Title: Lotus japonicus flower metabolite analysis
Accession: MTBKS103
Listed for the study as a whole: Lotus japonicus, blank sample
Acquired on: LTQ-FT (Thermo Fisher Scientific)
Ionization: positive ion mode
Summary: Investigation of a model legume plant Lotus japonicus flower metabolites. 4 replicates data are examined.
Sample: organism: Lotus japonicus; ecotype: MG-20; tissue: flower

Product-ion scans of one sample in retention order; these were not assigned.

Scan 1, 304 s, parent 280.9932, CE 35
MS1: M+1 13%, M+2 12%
mz <- c(239.836, 257.513)
abundance <- c(100, 6)

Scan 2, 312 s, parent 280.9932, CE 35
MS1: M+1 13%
mz <- c(239.780, 257.543)
abundance <- c(100, 8)

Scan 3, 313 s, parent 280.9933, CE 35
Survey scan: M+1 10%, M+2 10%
mz <- c(239.798, 257.443)
abundance <- c(100, 9)

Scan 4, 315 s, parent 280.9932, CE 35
mz <- c(239.741)
abundance <- c(100)

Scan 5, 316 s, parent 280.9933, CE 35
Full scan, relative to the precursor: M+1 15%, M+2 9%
mz <- c(239.743, 257.469)
abundance <- c(100, 9)

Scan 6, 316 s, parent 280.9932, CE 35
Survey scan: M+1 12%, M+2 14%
mz <- c(239.827, 257.608)
abundance <- c(100, 7)

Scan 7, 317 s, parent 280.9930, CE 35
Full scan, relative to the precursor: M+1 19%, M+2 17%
mz <- c(239.806)
abundance <- c(100)

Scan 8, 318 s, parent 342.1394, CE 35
mz <- c(162.012, 163.089)
abundance <- c(100, 5)

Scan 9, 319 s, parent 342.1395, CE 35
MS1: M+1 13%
mz <- c(162.037, 163.095)
abundance <- c(100, 5)

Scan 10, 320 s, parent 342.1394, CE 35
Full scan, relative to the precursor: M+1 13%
mz <- c(162.072, 163.033)
abundance <- c(100, 6)

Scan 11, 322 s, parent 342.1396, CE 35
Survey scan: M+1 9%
mz <- c(162.083, 163.153)
abundance <- c(100, 6)

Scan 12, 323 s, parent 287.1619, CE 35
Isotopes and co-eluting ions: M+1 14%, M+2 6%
mz <- c(269.206, 241.056, 245.068, 244.157, 274.192, 239.730, 267.802, 231.257, 156.950, 271.261, 189.064, 199.037, 122.836)
abundance <- c(100, 92, 88, 87, 68, 67, 38, 38, 26, 24, 22, 13, 12)

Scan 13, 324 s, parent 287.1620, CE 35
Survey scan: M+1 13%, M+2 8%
mz <- c(244.216, 249.049, 276.173, 269.073, 185.234, 123.907, 245.110, 240.037, 246.089, 111.058, 170.997, 175.106, 223.922, 172.931, 241.111)
abundance <- c(100, 38, 32, 28, 25, 24, 22, 19, 18, 18, 17, 16, 15, 10, 7)

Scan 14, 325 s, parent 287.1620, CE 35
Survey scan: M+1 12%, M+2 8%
mz <- c(122.961, 185.194, 185.959, 229.093, 240.007, 223.917, 123.971, 242.122, 245.024)
abundance <- c(100, 70, 44, 26, 15, 12, 11, 9, 6)

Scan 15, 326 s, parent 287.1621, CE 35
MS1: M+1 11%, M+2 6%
mz <- c(123.039, 142.130, 268.119, 259.218, 223.797, 269.272, 199.229, 149.117)
abundance <- c(100, 41, 39, 21, 20, 17, 10, 6)

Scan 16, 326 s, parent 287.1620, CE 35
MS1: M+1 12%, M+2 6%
mz <- c(123.028, 223.832, 241.122, 259.187, 186.131)
abundance <- c(100, 25, 18, 7, 4)

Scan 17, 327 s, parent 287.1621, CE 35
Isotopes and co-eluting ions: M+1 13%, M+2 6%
mz <- c(122.948, 186.205, 241.030, 258.249, 152.099)
abundance <- c(100, 41, 33, 20, 6)

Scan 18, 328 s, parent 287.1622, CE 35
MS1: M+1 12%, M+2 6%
mz <- c(123.012, 223.930, 186.061, 185.061, 269.328, 213.258)
abundance <- c(100, 28, 19, 14, 11, 10)

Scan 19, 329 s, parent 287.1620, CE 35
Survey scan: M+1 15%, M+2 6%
mz <- c(122.904, 269.326, 186.126, 226.062, 202.204)
abundance <- c(100, 45, 43, 8, 6)

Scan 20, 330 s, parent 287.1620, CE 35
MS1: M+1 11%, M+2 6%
mz <- c(122.971, 223.815, 184.985, 186.215, 269.111, 123.929)
abundance <- c(100, 48, 12, 11, 7, 6)

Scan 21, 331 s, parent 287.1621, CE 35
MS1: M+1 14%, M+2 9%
mz <- c(123.055, 186.068, 185.043, 124.097, 212.939)
abundance <- c(100, 33, 30, 13, 4)

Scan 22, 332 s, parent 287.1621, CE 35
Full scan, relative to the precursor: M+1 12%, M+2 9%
mz <- c(122.877, 185.027, 258.124, 269.093, 124.147, 212.938, 259.304, 187.199)
abundance <- c(100, 14, 10, 10, 8, 5, 4, 4)

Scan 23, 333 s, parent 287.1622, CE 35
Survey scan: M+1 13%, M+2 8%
mz <- c(122.971, 185.260, 223.848)
abundance <- c(100, 37, 11)

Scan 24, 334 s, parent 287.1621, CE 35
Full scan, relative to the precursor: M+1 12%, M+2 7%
mz <- c(122.961, 212.865, 223.739, 185.023, 268.258, 269.153, 201.957, 242.083, 185.938)
abundance <- c(100, 51, 44, 28, 24, 15, 10, 7, 6)

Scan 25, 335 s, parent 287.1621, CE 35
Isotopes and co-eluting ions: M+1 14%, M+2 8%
mz <- c(122.982, 212.953, 269.126, 268.307, 240.122, 225.825, 214.832)
abundance <- c(100, 40, 31, 11, 6, 5, 5)

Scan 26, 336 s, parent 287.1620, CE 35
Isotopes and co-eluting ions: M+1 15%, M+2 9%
mz <- c(212.823, 122.887, 215.121, 243.024, 269.183, 240.968)
abundance <- c(100, 53, 11, 11, 7, 5)

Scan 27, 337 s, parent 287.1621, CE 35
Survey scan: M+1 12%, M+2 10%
mz <- c(212.844, 122.838, 268.920, 268.152)
abundance <- c(100, 29, 19, 11)

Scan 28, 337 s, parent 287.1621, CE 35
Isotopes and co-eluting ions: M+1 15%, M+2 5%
mz <- c(212.941, 123.044, 268.938, 223.790, 239.841, 242.917, 200.804)
abundance <- c(100, 20, 17, 11, 7, 6, 4)

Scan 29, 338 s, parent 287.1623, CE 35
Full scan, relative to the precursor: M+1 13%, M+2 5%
mz <- c(212.789, 268.877, 122.900, 223.844, 224.891)
abundance <- c(100, 25, 9, 5, 4)

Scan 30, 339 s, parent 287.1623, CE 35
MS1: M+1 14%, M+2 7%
mz <- c(212.905, 268.947, 188.901, 122.972, 211.032, 116.902, 214.830)
abundance <- c(100, 56, 21, 13, 11, 6, 5)

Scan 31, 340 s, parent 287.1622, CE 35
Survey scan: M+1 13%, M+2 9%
mz <- c(212.948, 268.900, 189.008, 177.028, 116.849, 206.849, 122.873, 213.991, 202.910, 209.925, 115.036, 200.774)
abundance <- c(100, 85, 30, 14, 14, 11, 10, 7, 7, 6, 5, 5)

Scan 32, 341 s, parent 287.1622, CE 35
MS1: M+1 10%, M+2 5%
mz <- c(212.901, 268.878, 250.097, 122.979, 211.069, 206.866, 247.961, 189.048, 202.759, 117.064, 114.859, 215.058, 176.822, 219.051, 209.947, 251.302, 252.014, 106.918)
abundance <- c(100, 80, 38, 33, 30, 24, 20, 16, 14, 12, 12, 10, 7, 5, 5, 5, 5, 4)

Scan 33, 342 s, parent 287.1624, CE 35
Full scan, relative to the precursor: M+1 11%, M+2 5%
mz <- c(269.052, 210.997, 248.050, 209.010, 212.958, 209.983, 122.991, 211.929, 250.090, 198.835, 224.789, 206.896, 189.149, 268.050, 201.023, 115.072, 269.746, 116.966, 203.091)
abundance <- c(100, 69, 65, 60, 59, 28, 24, 21, 18, 16, 14, 11, 8, 8, 8, 7, 6, 6, 4)

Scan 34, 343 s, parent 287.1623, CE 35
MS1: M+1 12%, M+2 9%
mz <- c(268.959, 211.019, 210.034, 250.044, 213.034, 247.878, 208.985, 251.083, 122.939, 212.134, 240.210, 223.783, 269.980, 116.864, 224.827)
abundance <- c(100, 71, 69, 68, 39, 36, 32, 30, 26, 21, 18, 16, 14, 12, 8)

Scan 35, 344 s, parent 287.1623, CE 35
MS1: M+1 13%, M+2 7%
mz <- c(251.149, 210.964, 268.936, 209.015, 248.078, 211.944, 181.871, 214.072, 155.031, 189.051, 122.996, 114.957, 124.140, 185.196, 197.076)
abundance <- c(100, 88, 82, 70, 26, 19, 12, 11, 10, 8, 8, 7, 5, 4, 4)

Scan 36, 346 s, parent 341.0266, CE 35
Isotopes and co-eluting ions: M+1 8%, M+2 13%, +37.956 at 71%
mz <- c(208.986)
abundance <- c(100)

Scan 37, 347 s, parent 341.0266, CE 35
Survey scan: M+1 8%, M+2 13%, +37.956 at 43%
mz <- c(208.932)
abundance <- c(100)

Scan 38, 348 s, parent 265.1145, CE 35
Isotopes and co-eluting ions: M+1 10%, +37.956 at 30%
mz <- c(133.003)
abundance <- c(100)

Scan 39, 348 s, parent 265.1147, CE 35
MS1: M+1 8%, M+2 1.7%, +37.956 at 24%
mz <- c(133.046)
abundance <- c(100)

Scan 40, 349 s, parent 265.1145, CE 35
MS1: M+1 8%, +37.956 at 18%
mz <- c(132.999)
abundance <- c(100)

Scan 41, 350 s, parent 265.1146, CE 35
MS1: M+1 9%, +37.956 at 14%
mz <- c(133.012, 122.047)
abundance <- c(100, 6)

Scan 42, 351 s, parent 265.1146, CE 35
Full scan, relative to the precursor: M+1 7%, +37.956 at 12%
mz <- c(133.044, 122.157)
abundance <- c(100, 7)

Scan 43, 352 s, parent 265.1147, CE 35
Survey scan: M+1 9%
mz <- c(133.008, 122.178, 144.105)
abundance <- c(100, 8, 4)

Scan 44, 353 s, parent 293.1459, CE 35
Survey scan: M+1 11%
mz <- c(147.083, 130.118, 249.161)
abundance <- c(100, 5, 4)

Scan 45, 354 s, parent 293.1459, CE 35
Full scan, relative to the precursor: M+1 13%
mz <- c(147.048, 249.117, 130.120)
abundance <- c(100, 6, 4)

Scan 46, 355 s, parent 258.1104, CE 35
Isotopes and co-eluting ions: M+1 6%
mz <- c(104.030, 105.058)
abundance <- c(100, 6)

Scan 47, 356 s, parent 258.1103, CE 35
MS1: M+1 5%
mz <- c(104.061, 105.110)
abundance <- c(100, 5)

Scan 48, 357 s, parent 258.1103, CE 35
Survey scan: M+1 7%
mz <- c(104.032)
abundance <- c(100)

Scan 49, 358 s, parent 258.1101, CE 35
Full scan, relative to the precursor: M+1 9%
mz <- c(104.073, 105.182)
abundance <- c(100, 4)

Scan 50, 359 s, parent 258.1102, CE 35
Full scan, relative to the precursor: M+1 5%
mz <- c(104.011, 105.093)
abundance <- c(100, 5)

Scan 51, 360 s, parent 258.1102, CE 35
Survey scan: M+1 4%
mz <- c(105.122, 203.154, 214.997, 86.098, 199.183, 240.159, 241.189, 184.018, 147.927)
abundance <- c(100, 14, 14, 9, 9, 8, 8, 8, 7)
